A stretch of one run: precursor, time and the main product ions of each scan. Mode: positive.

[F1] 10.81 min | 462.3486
| m/z | rel. int. |
|---|---|
| 462.3492 | 100 |
| 460.3580 | 21 |
| 295.2816 | 17 |
| 105.0381 | 17 |
| 287.1435 | 17 |
| 331.1888 | 17 |
| 109.1023 | 16 |
| 125.1328 | 15 |
| 123.1174 | 15 |
| 271.2511 | 15 |
| 233.2183 | 14 |
| 404.3080 | 14 |
| 305.1704 | 14 |
| 159.1197 | 13 |
| 377.2858 | 13 |
| 192.1788 | 13 |
| 223.0048 | 13 |
| 275.1150 | 12 |

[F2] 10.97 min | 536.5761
| m/z | rel. int. |
|---|---|
| 536.5767 | 100 |
| 264.2651 | 38 |
| 534.3840 | 19 |
| 494.4373 | 17 |
| 520.5028 | 15 |
| 256.2636 | 15 |
| 265.2739 | 15 |
| 480.4893 | 14 |
| 494.5809 | 14 |
| 501.4728 | 14 |
| 503.5182 | 13 |
| 282.3162 | 13 |
| 315.1935 | 13 |
| 135.1122 | 13 |
| 149.0201 | 13 |
| 267.1250 | 13 |
| 268.3081 | 12 |
| 405.3468 | 12 |

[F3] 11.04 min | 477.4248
| m/z | rel. int. |
|---|---|
| 333.2288 | 100 |
| 475.4108 | 94 |
| 228.2285 | 79 |
| 477.4259 | 74 |
| 421.8535 | 73 |
| 393.4253 | 72 |
| 139.0930 | 69 |
| 381.2231 | 68 |
| 169.0443 | 64 |
| 261.1451 | 64 |
| 124.0876 | 61 |
| 431.3380 | 57 |
| 241.1567 | 56 |
| 304.1989 | 56 |
| 449.1938 | 55 |
| 279.1923 | 53 |
| 474.4047 | 53 |
| 183.0229 | 52 |

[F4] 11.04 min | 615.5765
| m/z | rel. int. |
|---|---|
| 615.5767 | 100 |
| 613.5654 | 100 |
| 353.3498 | 37 |
| 308.2945 | 36 |
| 559.4624 | 33 |
| 336.3250 | 32 |
| 325.3175 | 28 |
| 459.5030 | 26 |
| 307.3087 | 24 |
| 557.4716 | 24 |
| 613.6522 | 23 |
| 393.2715 | 18 |
| 109.1044 | 18 |
| 557.5686 | 18 |
| 556.4932 | 17 |
| 117.0899 | 17 |
| 247.1221 | 16 |
| 558.4881 | 15 |

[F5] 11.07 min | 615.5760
| m/z | rel. int. |
|---|---|
| 613.5636 | 100 |
| 308.2890 | 71 |
| 615.5807 | 68 |
| 557.4573 | 66 |
| 325.3221 | 49 |
| 558.4641 | 39 |
| 612.6609 | 34 |
| 336.3264 | 33 |
| 613.6198 | 30 |
| 559.4713 | 28 |
| 309.2984 | 26 |
| 132.1087 | 22 |
| 559.4895 | 22 |
| 353.3529 | 22 |
| 127.1131 | 22 |
| 521.3930 | 22 |
| 111.0818 | 21 |
| 575.5394 | 20 |

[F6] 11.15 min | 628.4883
| m/z | rel. int. |
|---|---|
| 560.5005 | 100 |
| 561.5048 | 38 |
| 571.4641 | 9 |
| 562.5054 | 9 |
| 572.4701 | 6 |
| 125.1373 | 5 |
| 495.5704 | 4 |
| 174.0459 | 4 |

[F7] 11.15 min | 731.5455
| m/z | rel. int. |
|---|---|
| 731.5455 | 100 |
| 184.0729 | 29 |
| 494.5661 | 24 |
| 495.5652 | 22 |
| 560.5014 | 20 |
| 671.5322 | 19 |
| 728.6375 | 18 |
| 124.0860 | 16 |
| 193.0085 | 16 |
| 579.3658 | 16 |
| 209.0867 | 16 |
| 379.2657 | 16 |
| 155.1131 | 15 |
| 318.3393 | 15 |
| 697.4403 | 14 |
| 509.1822 | 14 |
| 503.4209 | 14 |
| 351.1619 | 14 |

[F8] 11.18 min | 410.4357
| m/z | rel. int. |
|---|---|
| 410.4330 | 100 |
| 158.1521 | 77 |
| 159.1602 | 26 |
| 96.9238 | 16 |
| 214.2608 | 16 |
| 219.1301 | 15 |
| 273.1471 | 15 |
| 111.1007 | 13 |
| 341.1502 | 13 |
| 192.0661 | 13 |
| 293.1497 | 13 |
| 280.2958 | 12 |
| 282.3102 | 12 |
| 287.2719 | 12 |
| 408.2787 | 12 |
| 326.1760 | 12 |
| 172.1185 | 12 |
| 312.3172 | 12 |

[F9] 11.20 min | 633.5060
| m/z | rel. int. |
|---|---|
| 631.4913 | 100 |
| 633.5071 | 98 |
| 571.4630 | 48 |
| 574.4775 | 25 |
| 573.4850 | 21 |
| 630.5649 | 17 |
| 631.6052 | 17 |
| 496.5576 | 13 |
| 589.3434 | 13 |
| 184.0787 | 13 |
| 528.7494 | 13 |
| 574.5355 | 12 |
| 137.1260 | 12 |
| 492.1862 | 12 |
| 520.5126 | 12 |
| 623.7711 | 12 |
| 226.9496 | 11 |
| 264.2658 | 11 |

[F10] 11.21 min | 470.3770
| m/z | rel. int. |
|---|---|
| 470.3791 | 100 |
| 244.2617 | 20 |
| 272.3032 | 16 |
| 467.5399 | 15 |
| 90.9785 | 10 |
| 413.2986 | 10 |
| 149.0193 | 10 |
| 255.1280 | 10 |
| 208.8941 | 9 |
| 280.2995 | 9 |
| 255.2807 | 9 |
| 299.2026 | 9 |
| 239.2596 | 9 |
| 254.2841 | 9 |
| 166.0954 | 8 |
| 138.0891 | 8 |
| 158.9633 | 8 |
| 468.5414 | 8 |

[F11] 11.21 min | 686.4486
| m/z | rel. int. |
|---|---|
| 560.5007 | 100 |
| 561.5006 | 51 |
| 494.5687 | 30 |
| 562.5113 | 24 |
| 150.1025 | 16 |
| 336.3559 | 15 |
| 489.4953 | 13 |
| 686.4433 | 13 |
| 683.5989 | 12 |
| 109.1065 | 12 |
| 165.0083 | 12 |
| 252.2625 | 12 |
| 216.9208 | 12 |
| 271.1104 | 12 |
| 298.9757 | 11 |
| 684.6029 | 11 |
| 308.1678 | 11 |
| 171.0195 | 11 |

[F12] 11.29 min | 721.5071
| m/z | rel. int. |
|---|---|
| 685.4332 | 100 |
| 607.3909 | 43 |
| 663.4521 | 31 |
| 664.4510 | 25 |
| 608.3936 | 22 |
| 551.3333 | 15 |
| 719.5397 | 15 |
| 552.3260 | 14 |
| 718.5269 | 14 |
| 185.0752 | 10 |
| 578.5260 | 9 |
| 330.1549 | 9 |
| 609.3962 | 8 |
| 164.0113 | 8 |
| 467.3815 | 8 |
| 184.0705 | 8 |
| 133.0986 | 8 |
| 309.2889 | 7 |

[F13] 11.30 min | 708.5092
| m/z | rel. int. |
|---|---|
| 607.3918 | 100 |
| 663.4549 | 82 |
| 608.3945 | 47 |
| 705.5681 | 44 |
| 551.3278 | 38 |
| 184.0720 | 33 |
| 664.4546 | 31 |
| 706.5604 | 25 |
| 687.4852 | 21 |
| 495.2635 | 16 |
| 496.2616 | 12 |
| 553.3395 | 12 |
| 688.4758 | 12 |
| 551.3979 | 11 |
| 560.4985 | 11 |
| 639.4999 | 10 |
| 665.4595 | 10 |
| 370.9952 | 10 |

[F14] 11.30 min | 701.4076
| m/z | rel. int. |
|---|---|
| 184.0720 | 100 |
| 701.4079 | 68 |
| 561.5084 | 11 |
| 162.9946 | 10 |
| 326.2762 | 10 |
| 562.5028 | 8 |
| 634.4980 | 8 |
| 157.1025 | 8 |
| 560.5057 | 8 |
| 537.4700 | 7 |
| 123.1174 | 7 |
| 183.8036 | 7 |
| 313.2205 | 7 |
| 645.5753 | 7 |
| 278.2928 | 7 |
| 125.0083 | 7 |
| 325.2665 | 6 |
| 527.5294 | 6 |

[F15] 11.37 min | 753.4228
| m/z | rel. int. |
|---|---|
| 685.4353 | 100 |
| 686.4396 | 39 |
| 663.4576 | 35 |
| 607.3919 | 19 |
| 551.3280 | 18 |
| 94.0668 | 15 |
| 687.4414 | 14 |
| 184.0669 | 12 |
| 664.4603 | 11 |
| 218.9301 | 9 |
| 608.3854 | 9 |
| 361.2705 | 7 |
| 390.3050 | 6 |
| 279.2856 | 6 |
| 111.0776 | 6 |
| 685.5326 | 6 |
| 189.1569 | 6 |
| 151.1479 | 6 |

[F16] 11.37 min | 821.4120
| m/z | rel. int. |
|---|---|
| 685.4383 | 100 |
| 686.4406 | 48 |
| 162.1013 | 19 |
| 157.1059 | 18 |
| 163.0967 | 17 |
| 157.1350 | 12 |
| 154.1037 | 12 |
| 160.0760 | 12 |
| 158.9293 | 11 |
| 161.1019 | 11 |
| 819.6395 | 10 |
| 156.1143 | 10 |
| 531.3952 | 10 |
| 761.5625 | 10 |
| 290.1734 | 9 |
| 817.5782 | 9 |
| 818.6467 | 9 |
| 685.5496 | 9 |

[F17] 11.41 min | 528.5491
| m/z | rel. int. |
|---|---|
| 528.5466 | 100 |
| 488.4418 | 19 |
| 143.0214 | 16 |
| 239.0281 | 12 |
| 443.2807 | 12 |
| 486.3727 | 12 |
| 467.2523 | 11 |
| 127.1577 | 10 |
| 235.1701 | 10 |
| 526.5342 | 10 |
| 232.9784 | 10 |
| 471.4168 | 10 |
| 123.1151 | 9 |
| 521.0791 | 9 |
| 287.1366 | 9 |
| 344.1413 | 9 |
| 459.3109 | 9 |
| 525.5715 | 8 |

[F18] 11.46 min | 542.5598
| m/z | rel. int. |
|---|---|
| 540.5502 | 100 |
| 542.5607 | 27 |
| 264.2650 | 8 |
| 265.2732 | 6 |
| 539.5807 | 6 |
| 283.2747 | 5 |

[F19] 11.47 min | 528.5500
| m/z | rel. int. |
|---|---|
| 528.5502 | 100 |
| 525.6086 | 26 |
| 526.5264 | 18 |
| 163.0757 | 14 |
| 148.9415 | 13 |
| 124.0853 | 13 |
| 524.2513 | 13 |
| 525.5293 | 12 |
| 181.0220 | 12 |
| 300.2795 | 12 |
| 507.8098 | 11 |
| 179.1040 | 11 |
| 526.3035 | 11 |
| 510.4113 | 10 |
| 526.4910 | 10 |
| 254.2771 | 10 |
| 270.2820 | 10 |
| 441.3366 | 10 |

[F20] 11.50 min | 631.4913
| m/z | rel. int. |
|---|---|
| 631.4924 | 100 |
| 573.4918 | 49 |
| 561.5063 | 37 |
| 571.4747 | 35 |
| 629.5963 | 29 |
| 123.1242 | 28 |
| 257.2249 | 28 |
| 629.4613 | 26 |
| 513.4618 | 24 |
| 629.5012 | 24 |
| 178.8384 | 23 |
| 571.5453 | 22 |
| 264.2686 | 21 |
| 511.4854 | 20 |
| 151.1503 | 20 |
| 572.4711 | 20 |
| 164.0828 | 19 |
| 221.1180 | 19 |

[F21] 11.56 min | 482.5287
| m/z | rel. int. |
|---|---|
| 482.5257 | 100 |
| 137.1303 | 17 |
| 480.5038 | 16 |
| 175.0828 | 16 |
| 109.1063 | 15 |
| 351.1981 | 15 |
| 194.8553 | 13 |
| 255.0956 | 13 |
| 162.0540 | 13 |
| 438.3467 | 13 |
| 359.2572 | 13 |
| 466.4011 | 13 |
| 325.3712 | 12 |
| 371.2242 | 12 |
| 424.4536 | 12 |
| 235.1282 | 12 |
| 244.2593 | 12 |
| 286.3148 | 11 |

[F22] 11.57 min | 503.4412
| m/z | rel. int. |
|---|---|
| 501.5211 | 100 |
| 500.5121 | 59 |
| 501.3540 | 41 |
| 501.4225 | 33 |
| 313.0198 | 31 |
| 111.1188 | 28 |
| 175.1489 | 28 |
| 123.1152 | 27 |
| 501.3876 | 27 |
| 320.2357 | 27 |
| 270.2794 | 26 |
| 177.1196 | 25 |
| 223.1323 | 24 |
| 433.2885 | 24 |
| 357.1208 | 24 |
| 233.1514 | 24 |
| 270.3154 | 24 |
| 363.2780 | 24 |

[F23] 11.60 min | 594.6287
| m/z | rel. int. |
|---|---|
| 311.2926 | 100 |
| 592.4993 | 38 |
| 591.4951 | 29 |
| 264.2629 | 21 |
| 592.5779 | 20 |
| 549.6301 | 17 |
| 151.1502 | 14 |
| 262.2547 | 14 |
| 165.0926 | 14 |
| 591.5779 | 13 |
| 328.3198 | 13 |
| 285.2805 | 13 |
| 270.2796 | 12 |
| 341.3079 | 12 |
| 592.6958 | 11 |
| 271.1758 | 11 |
| 295.3017 | 11 |
| 330.2417 | 11 |

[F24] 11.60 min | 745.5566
| m/z | rel. int. |
|---|---|
| 619.5237 | 100 |
| 745.5656 | 44 |
| 620.5268 | 32 |
| 603.5411 | 31 |
| 685.5323 | 19 |
| 522.5975 | 18 |
| 347.2574 | 17 |
| 184.0625 | 15 |
| 688.5646 | 14 |
| 292.2969 | 14 |
| 231.1465 | 14 |
| 743.5500 | 14 |
| 124.0879 | 13 |
| 311.2990 | 13 |
| 503.4431 | 13 |
| 175.1306 | 13 |
| 127.0861 | 13 |
| 688.6221 | 13 |

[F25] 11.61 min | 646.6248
| m/z | rel. int. |
|---|---|
| 646.6290 | 100 |
| 264.2654 | 47 |
| 587.5281 | 45 |
| 588.5027 | 43 |
| 282.2845 | 35 |
| 522.5909 | 35 |
| 585.5226 | 35 |
| 586.4961 | 26 |
| 644.5718 | 26 |
| 384.2761 | 25 |
| 166.0954 | 25 |
| 301.1485 | 25 |
| 320.1969 | 24 |
| 643.6273 | 24 |
| 252.2643 | 23 |
| 380.3852 | 22 |
| 111.0922 | 22 |
| 530.4787 | 22 |

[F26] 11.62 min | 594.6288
| m/z | rel. int. |
|---|---|
| 311.2939 | 100 |
| 591.4971 | 30 |
| 165.0876 | 17 |
| 286.3112 | 12 |
| 532.4792 | 11 |
| 592.5543 | 11 |
| 251.2407 | 11 |
| 592.4964 | 11 |
| 313.2819 | 10 |
| 111.1188 | 10 |
| 365.2265 | 10 |
| 270.9797 | 9 |
| 282.2768 | 9 |
| 377.2051 | 9 |
| 419.3425 | 9 |
| 153.1610 | 9 |
| 240.2533 | 9 |
| 162.0495 | 9 |

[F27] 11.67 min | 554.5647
| m/z | rel. int. |
|---|---|
| 264.2663 | 100 |
| 554.5624 | 76 |
| 265.2680 | 24 |
| 282.3115 | 22 |
| 282.2802 | 16 |
| 268.2931 | 14 |
| 551.6172 | 13 |
| 493.5582 | 12 |
| 300.2813 | 11 |
| 520.5778 | 11 |
| 252.2668 | 10 |
| 536.5699 | 9 |
| 302.1707 | 9 |
| 515.4185 | 9 |
| 286.3151 | 9 |
| 298.3115 | 8 |
| 506.5755 | 8 |
| 516.5142 | 8 |

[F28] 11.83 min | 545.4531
| m/z | rel. int. |
|---|---|
| 545.4550 | 100 |
| 542.5674 | 45 |
| 543.5039 | 24 |
| 543.5659 | 24 |
| 543.3952 | 18 |
| 227.1356 | 15 |
| 543.4295 | 13 |
| 247.1894 | 13 |
| 487.4392 | 13 |
| 107.0833 | 12 |
| 135.0114 | 12 |
| 486.4487 | 12 |
| 506.2262 | 12 |
| 292.0526 | 12 |
| 289.1382 | 11 |
| 441.2665 | 11 |
| 206.8851 | 11 |
| 310.1395 | 11 |

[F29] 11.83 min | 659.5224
| m/z | rel. int. |
|---|---|
| 659.5205 | 100 |
| 599.4995 | 53 |
| 166.0963 | 52 |
| 124.0870 | 50 |
| 601.5071 | 46 |
| 123.0904 | 36 |
| 656.5958 | 35 |
| 657.5432 | 31 |
| 331.1205 | 30 |
| 522.5922 | 29 |
| 657.5978 | 28 |
| 144.0815 | 26 |
| 125.0698 | 25 |
| 191.1718 | 23 |
| 600.5035 | 23 |
| 490.9790 | 22 |
| 216.9200 | 21 |
| 292.2598 | 21 |

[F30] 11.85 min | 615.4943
| m/z | rel. int. |
|---|---|
| 615.5004 | 100 |
| 557.4581 | 67 |
| 557.4895 | 63 |
| 125.0707 | 57 |
| 132.1053 | 39 |
| 613.5562 | 39 |
| 559.5470 | 37 |
| 279.2623 | 33 |
| 137.1331 | 33 |
| 111.1187 | 31 |
| 223.1742 | 31 |
| 337.2473 | 30 |
| 601.2980 | 30 |
| 461.4956 | 29 |
| 612.6479 | 29 |
| 95.0871 | 28 |
| 497.4709 | 28 |
| 505.4615 | 28 |

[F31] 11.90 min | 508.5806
| m/z | rel. int. |
|---|---|
| 508.5818 | 100 |
| 254.2838 | 7 |
| 282.3145 | 7 |
| 256.2622 | 6 |
| 492.5475 | 5 |
| 270.3176 | 4 |
| 268.2946 | 3 |
| 284.2974 | 3 |
| 401.3670 | 3 |
| 123.0425 | 3 |
| 208.1019 | 3 |
| 128.0741 | 3 |
| 180.1674 | 3 |
| 256.2968 | 3 |
| 141.0552 | 3 |
| 258.2763 | 3 |
| 271.3233 | 3 |
| 113.0937 | 2 |

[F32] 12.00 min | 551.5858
| m/z | rel. int. |
|---|---|
| 492.5490 | 100 |
| 493.5521 | 47 |
| 268.2993 | 33 |
| 284.2926 | 23 |
| 282.3147 | 23 |
| 254.2844 | 18 |
| 264.2655 | 18 |
| 494.2744 | 17 |
| 107.0503 | 12 |
| 296.3300 | 12 |
| 534.5649 | 12 |
| 464.5121 | 12 |
| 265.2686 | 11 |
| 124.0921 | 11 |
| 282.2733 | 10 |
| 309.2471 | 9 |
| 284.3277 | 9 |
| 231.0891 | 9 |

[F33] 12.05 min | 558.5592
| m/z | rel. int. |
|---|---|
| 558.5613 | 100 |
| 556.5822 | 42 |
| 274.1901 | 18 |
| 284.9121 | 18 |
| 117.0946 | 17 |
| 433.3481 | 17 |
| 335.2905 | 16 |
| 556.4801 | 16 |
| 109.1048 | 15 |
| 131.0839 | 15 |
| 305.9671 | 15 |
| 176.0675 | 14 |
| 309.1676 | 14 |
| 449.4606 | 14 |
| 127.1134 | 14 |
| 279.2430 | 14 |
| 357.0470 | 14 |
| 125.1332 | 14 |

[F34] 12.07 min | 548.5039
| m/z | rel. int. |
|---|---|
| 149.0591 | 100 |
| 492.5512 | 68 |
| 107.0481 | 46 |
| 167.0687 | 42 |
| 548.5111 | 28 |
| 254.2730 | 26 |
| 270.3130 | 24 |
| 268.3020 | 20 |
| 282.3140 | 20 |
| 264.2711 | 17 |
| 546.5330 | 16 |
| 271.3131 | 16 |
| 131.0474 | 15 |
| 148.8717 | 15 |
| 252.2662 | 15 |
| 343.2321 | 15 |
| 545.5519 | 15 |
| 284.2979 | 14 |

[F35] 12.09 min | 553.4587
| m/z | rel. int. |
|---|---|
| 492.5468 | 100 |
| 553.4540 | 65 |
| 270.3114 | 45 |
| 550.6265 | 45 |
| 493.5527 | 37 |
| 264.2660 | 30 |
| 282.3155 | 27 |
| 296.3337 | 27 |
| 254.2819 | 26 |
| 267.2710 | 24 |
| 534.5640 | 24 |
| 494.5606 | 21 |
| 269.3021 | 21 |
| 284.2916 | 21 |
| 139.1142 | 15 |
| 255.2792 | 15 |
| 107.0525 | 14 |
| 341.1980 | 14 |

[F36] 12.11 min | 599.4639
| m/z | rel. int. |
|---|---|
| 511.3700 | 100 |
| 311.2917 | 41 |
| 599.4669 | 26 |
| 257.1535 | 25 |
| 597.5267 | 23 |
| 512.3870 | 17 |
| 499.3834 | 13 |
| 111.1202 | 12 |
| 458.3221 | 12 |
| 513.3773 | 12 |
| 284.2942 | 11 |
| 258.1578 | 11 |
| 567.4390 | 11 |
| 510.3759 | 11 |
| 125.1306 | 10 |
| 139.1422 | 10 |
| 295.1964 | 10 |
| 528.4203 | 10 |

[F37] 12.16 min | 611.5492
| m/z | rel. int. |
|---|---|
| 611.5478 | 100 |
| 609.3369 | 29 |
| 609.5228 | 29 |
| 579.5344 | 17 |
| 313.2709 | 16 |
| 250.2489 | 16 |
| 264.2653 | 15 |
| 551.5531 | 13 |
| 538.5952 | 13 |
| 238.9207 | 12 |
| 609.4695 | 12 |
| 264.2285 | 12 |
| 553.5110 | 12 |
| 268.2930 | 12 |
| 269.3000 | 11 |
| 314.2859 | 11 |
| 256.8200 | 11 |
| 257.2470 | 11 |

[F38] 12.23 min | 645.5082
| m/z | rel. int. |
|---|---|
| 645.5076 | 100 |
| 585.4873 | 34 |
| 588.5410 | 20 |
| 587.5237 | 19 |
| 586.4984 | 15 |
| 282.2791 | 13 |
| 209.0492 | 13 |
| 643.5552 | 12 |
| 280.3027 | 10 |
| 626.4995 | 10 |
| 522.5885 | 10 |
| 124.0828 | 10 |
| 280.8888 | 10 |
| 603.4099 | 10 |
| 503.4651 | 9 |
| 353.3741 | 9 |
| 113.0682 | 9 |
| 525.4540 | 9 |

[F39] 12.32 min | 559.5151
| m/z | rel. int. |
|---|---|
| 559.5177 | 100 |
| 282.2787 | 24 |
| 308.2932 | 22 |
| 299.3009 | 17 |
| 557.5808 | 16 |
| 233.1093 | 14 |
| 102.0708 | 13 |
| 113.0768 | 13 |
| 157.0927 | 13 |
| 123.0911 | 13 |
| 287.3022 | 13 |
| 103.0996 | 12 |
| 325.3224 | 11 |
| 556.5767 | 11 |
| 140.8995 | 11 |
| 556.2885 | 11 |
| 83.8708 | 11 |
| 166.0853 | 11 |

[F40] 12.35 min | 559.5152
| m/z | rel. int. |
|---|---|
| 559.5139 | 100 |
| 308.2906 | 35 |
| 282.2764 | 32 |
| 557.5807 | 27 |
| 556.5814 | 20 |
| 325.3241 | 17 |
| 307.3112 | 15 |
| 299.2984 | 12 |
| 191.1495 | 11 |
| 124.0876 | 11 |
| 231.0950 | 11 |
| 500.5032 | 11 |
| 137.1050 | 10 |
| 282.3199 | 10 |
| 97.1038 | 9 |
| 256.1227 | 9 |
| 514.4752 | 9 |
| 125.0838 | 9 |

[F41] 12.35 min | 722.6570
| m/z | rel. int. |
|---|---|
| 722.6556 | 100 |
| 666.4797 | 41 |
| 588.5292 | 37 |
| 719.6035 | 31 |
| 720.6569 | 30 |
| 542.4889 | 28 |
| 452.4901 | 25 |
| 360.2458 | 22 |
| 130.1597 | 21 |
| 133.0770 | 20 |
| 326.3228 | 16 |
| 329.1515 | 16 |
| 349.3133 | 16 |
| 419.3542 | 16 |
| 173.1290 | 16 |
| 543.4825 | 16 |
| 373.1885 | 16 |
| 658.6390 | 16 |

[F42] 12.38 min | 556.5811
| m/z | rel. int. |
|---|---|
| 556.5807 | 100 |
| 255.2868 | 49 |
| 536.5320 | 37 |
| 125.0840 | 33 |
| 258.1056 | 33 |
| 522.5920 | 33 |
| 127.1467 | 31 |
| 517.5328 | 30 |
| 552.7025 | 30 |
| 266.8980 | 27 |
| 289.2496 | 27 |
| 192.1404 | 26 |
| 345.2083 | 26 |
| 301.1417 | 26 |
| 362.1730 | 25 |
| 245.1494 | 25 |
| 394.7752 | 25 |
| 477.5012 | 25 |

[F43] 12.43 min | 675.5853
| m/z | rel. int. |
|---|---|
| 675.5804 | 100 |
| 673.5567 | 52 |
| 672.6226 | 30 |
| 673.6160 | 28 |
| 614.5196 | 22 |
| 613.6072 | 21 |
| 98.0718 | 16 |
| 614.5526 | 15 |
| 389.4173 | 15 |
| 325.2785 | 15 |
| 284.9143 | 14 |
| 613.5112 | 14 |
| 292.2932 | 14 |
| 397.2352 | 14 |
| 672.7632 | 14 |
| 153.0771 | 13 |
| 162.9970 | 13 |
| 264.2542 | 13 |

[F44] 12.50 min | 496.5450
| m/z | rel. int. |
|---|---|
| 496.5449 | 100 |
| 494.5644 | 40 |
| 268.2999 | 12 |
| 478.5312 | 8 |
| 479.5458 | 5 |
| 254.2824 | 5 |
| 269.3034 | 4 |
| 258.2773 | 3 |
| 242.2851 | 3 |
| 416.4046 | 3 |
| 259.2780 | 3 |
| 240.2679 | 3 |
| 158.9695 | 3 |
| 272.2980 | 3 |
| 444.3412 | 3 |
| 124.0878 | 3 |
| 191.0674 | 3 |
| 204.0697 | 3 |

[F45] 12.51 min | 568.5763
| m/z | rel. int. |
|---|---|
| 264.2678 | 100 |
| 568.5803 | 59 |
| 265.2733 | 32 |
| 282.2783 | 20 |
| 252.2628 | 20 |
| 520.5799 | 19 |
| 521.5815 | 18 |
| 283.3167 | 14 |
| 282.3134 | 11 |
| 300.2900 | 11 |
| 566.6152 | 10 |
| 267.2621 | 9 |
| 175.1071 | 8 |
| 124.0900 | 7 |
| 352.1985 | 7 |
| 225.2371 | 7 |
| 266.2653 | 7 |
| 566.5146 | 7 |

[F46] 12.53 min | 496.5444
| m/z | rel. int. |
|---|---|
| 496.5461 | 100 |
| 494.5645 | 70 |
| 268.3000 | 13 |
| 240.2642 | 11 |
| 478.5418 | 10 |
| 254.2830 | 7 |
| 282.3134 | 7 |
| 270.3250 | 6 |
| 272.2946 | 6 |
| 269.3069 | 5 |
| 242.2809 | 5 |
| 479.5040 | 5 |
| 107.9614 | 4 |
| 255.3038 | 4 |
| 125.1307 | 4 |
| 203.0571 | 4 |
| 193.1199 | 3 |
| 120.0925 | 3 |

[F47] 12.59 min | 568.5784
| m/z | rel. int. |
|---|---|
| 568.5807 | 100 |
| 264.2634 | 30 |
| 566.5228 | 26 |
| 520.5843 | 23 |
| 226.9553 | 22 |
| 282.3125 | 22 |
| 265.2678 | 21 |
| 282.2762 | 18 |
| 296.3275 | 18 |
| 311.2890 | 16 |
| 298.9993 | 15 |
| 300.2891 | 15 |
| 274.9334 | 15 |
| 521.6080 | 14 |
| 198.9784 | 14 |
| 95.0850 | 14 |
| 548.5736 | 14 |
| 257.2339 | 13 |

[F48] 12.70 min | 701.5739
| m/z | rel. int. |
|---|---|
| 184.0734 | 100 |
| 701.5735 | 28 |
| 185.0736 | 24 |
| 699.5648 | 17 |
| 641.5537 | 13 |
| 699.6311 | 13 |
| 279.2686 | 11 |
| 281.2654 | 11 |
| 234.8910 | 11 |
| 163.1012 | 10 |
| 643.5971 | 10 |
| 134.1003 | 10 |
| 323.2525 | 10 |
| 350.2048 | 9 |
| 619.5775 | 9 |
| 307.3376 | 9 |
| 391.3105 | 9 |
| 181.0943 | 9 |

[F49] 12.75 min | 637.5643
| m/z | rel. int. |
|---|---|
| 264.2691 | 100 |
| 282.2767 | 71 |
| 637.5621 | 56 |
| 265.2654 | 21 |
| 165.1665 | 18 |
| 354.3724 | 18 |
| 250.2455 | 18 |
| 283.2849 | 16 |
| 252.2673 | 16 |
| 135.1200 | 15 |
| 151.1476 | 15 |
| 223.2451 | 14 |
| 175.9574 | 14 |
| 251.1804 | 13 |
| 264.1258 | 13 |
| 175.0357 | 13 |
| 243.9491 | 13 |
| 262.2512 | 13 |

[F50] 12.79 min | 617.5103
| m/z | rel. int. |
|---|---|
| 617.5134 | 100 |
| 615.5356 | 18 |
| 354.1140 | 17 |
| 291.1081 | 17 |
| 336.3673 | 15 |
| 279.2849 | 14 |
| 282.0691 | 14 |
| 263.1274 | 14 |
| 410.2080 | 14 |
| 324.3074 | 13 |
| 367.1527 | 13 |
| 307.1840 | 13 |
| 354.3713 | 13 |
| 248.9295 | 12 |
| 363.2361 | 12 |
| 395.1576 | 12 |
| 448.2835 | 12 |
| 229.0263 | 12 |

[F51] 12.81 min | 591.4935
| m/z | rel. int. |
|---|---|
| 308.2920 | 100 |
| 591.4934 | 77 |
| 325.3198 | 47 |
| 309.2999 | 35 |
| 307.2997 | 27 |
| 310.3042 | 23 |
| 268.3053 | 20 |
| 327.3270 | 14 |
| 589.5333 | 14 |
| 532.5580 | 14 |
| 527.4963 | 14 |
| 335.1467 | 13 |
| 589.4366 | 13 |
| 97.0997 | 13 |
| 141.0973 | 13 |
| 99.1198 | 13 |
| 309.1833 | 12 |
| 561.5690 | 12 |

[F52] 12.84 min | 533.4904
| m/z | rel. int. |
|---|---|
| 282.3159 | 100 |
| 533.4916 | 93 |
| 531.4249 | 53 |
| 133.0918 | 44 |
| 284.3055 | 42 |
| 531.3519 | 40 |
| 184.9752 | 38 |
| 520.5835 | 37 |
| 531.4962 | 36 |
| 260.0093 | 35 |
| 450.4673 | 35 |
| 124.0877 | 31 |
| 270.3091 | 30 |
| 361.3222 | 30 |
| 415.3097 | 30 |
| 286.8676 | 30 |
| 345.2416 | 30 |
| 492.3540 | 30 |

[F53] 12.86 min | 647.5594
| m/z | rel. int. |
|---|---|
| 647.5597 | 100 |
| 264.2669 | 44 |
| 645.5217 | 36 |
| 587.5369 | 21 |
| 585.5203 | 16 |
| 265.2715 | 10 |
| 644.5391 | 9 |
| 588.5433 | 9 |
| 282.2772 | 8 |
| 295.2823 | 8 |
| 212.2088 | 8 |
| 282.3139 | 7 |
| 245.1093 | 7 |
| 161.1299 | 7 |
| 644.2339 | 7 |
| 151.0748 | 7 |
| 263.0445 | 7 |
| 234.8977 | 6 |

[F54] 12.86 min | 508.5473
| m/z | rel. int. |
|---|---|
| 508.5483 | 100 |
| 282.3159 | 17 |
| 493.5627 | 10 |
| 469.3788 | 10 |
| 490.5259 | 9 |
| 258.2809 | 8 |
| 283.3168 | 8 |
| 466.5005 | 7 |
| 353.1022 | 7 |
| 98.0997 | 7 |
| 155.0094 | 7 |
| 316.1905 | 7 |
| 506.4927 | 7 |
| 237.1424 | 6 |
| 186.1589 | 6 |
| 492.5582 | 6 |
| 256.2661 | 6 |
| 317.1952 | 6 |

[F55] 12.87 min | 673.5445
| m/z | rel. int. |
|---|---|
| 673.5494 | 100 |
| 617.5139 | 16 |
| 671.5667 | 13 |
| 618.5503 | 12 |
| 615.5740 | 11 |
| 613.5160 | 11 |
| 369.3590 | 11 |
| 373.3661 | 11 |
| 555.5626 | 11 |
| 667.2525 | 11 |
| 153.1612 | 11 |
| 263.2380 | 11 |
| 613.5516 | 11 |
| 614.5027 | 11 |
| 292.3043 | 10 |
| 670.6305 | 10 |
| 348.2924 | 10 |
| 615.5411 | 10 |

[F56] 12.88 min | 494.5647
| m/z | rel. int. |
|---|---|
| 494.5644 | 100 |
| 492.2893 | 22 |
| 125.1351 | 10 |
| 254.2810 | 10 |
| 446.3252 | 10 |
| 492.5543 | 10 |
| 433.2271 | 9 |
| 198.1860 | 9 |
| 195.0640 | 9 |
| 111.1153 | 8 |
| 268.3029 | 8 |
| 370.0886 | 8 |
| 254.2377 | 8 |
| 187.1119 | 8 |
| 240.2655 | 7 |
| 479.5190 | 7 |
| 123.0403 | 7 |
| 284.2943 | 7 |

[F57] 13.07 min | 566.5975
| m/z | rel. int. |
|---|---|
| 282.3156 | 100 |
| 282.2793 | 90 |
| 256.8167 | 84 |
| 175.0016 | 70 |
| 550.5619 | 70 |
| 300.1763 | 68 |
| 111.1173 | 67 |
| 102.0686 | 65 |
| 300.3141 | 65 |
| 121.1009 | 59 |
| 311.2979 | 58 |
| 218.9122 | 57 |
| 266.2826 | 57 |
| 287.1199 | 57 |
| 291.2238 | 57 |
| 294.9366 | 57 |
| 300.2693 | 57 |
| 303.2772 | 56 |

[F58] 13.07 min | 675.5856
| m/z | rel. int. |
|---|---|
| 166.0980 | 100 |
| 675.5837 | 86 |
| 673.5416 | 78 |
| 615.5430 | 39 |
| 125.0918 | 33 |
| 613.5109 | 32 |
| 673.6380 | 32 |
| 111.0775 | 19 |
| 264.2756 | 19 |
| 614.5250 | 19 |
| 274.8809 | 19 |
| 539.6005 | 19 |
| 216.9284 | 18 |
| 252.0666 | 18 |
| 564.4711 | 18 |
| 151.0133 | 17 |
| 150.1035 | 17 |
| 170.0926 | 17 |

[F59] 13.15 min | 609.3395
| m/z | rel. int. |
|---|---|
| 609.3422 | 100 |
| 607.5700 | 17 |
| 282.2806 | 17 |
| 377.2043 | 16 |
| 187.1224 | 15 |
| 243.1268 | 15 |
| 252.2702 | 15 |
| 101.0688 | 15 |
| 248.9985 | 15 |
| 577.5144 | 13 |
| 264.2716 | 13 |
| 124.0875 | 13 |
| 222.0793 | 13 |
| 265.2772 | 12 |
| 208.8895 | 12 |
| 277.2885 | 12 |
| 392.0734 | 12 |
| 100.1099 | 12 |

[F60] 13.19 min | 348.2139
| m/z | rel. int. |
|---|---|
| 230.1391 | 100 |
| 148.0854 | 39 |
| 165.1125 | 27 |
| 248.1486 | 25 |
| 249.1525 | 16 |
| 207.1240 | 16 |
| 149.0907 | 14 |
| 206.1394 | 12 |
| 166.0935 | 12 |
| 150.0645 | 10 |
| 189.1131 | 10 |
| 231.1376 | 8 |
| 128.8738 | 8 |
| 109.1044 | 8 |
| 118.0879 | 8 |
| 203.0540 | 8 |
| 124.9438 | 7 |
| 125.0816 | 7 |

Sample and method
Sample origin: Homo sapiens
Acquired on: maXis
Clinical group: cystic fibrosis
Material: cystic fibrosis sputum
Treatment: culture in medium at set pH
Dose: pH 6.5
Title: WinCF pH Experiment Dec 2015
Tags: Cystic Fibrosis
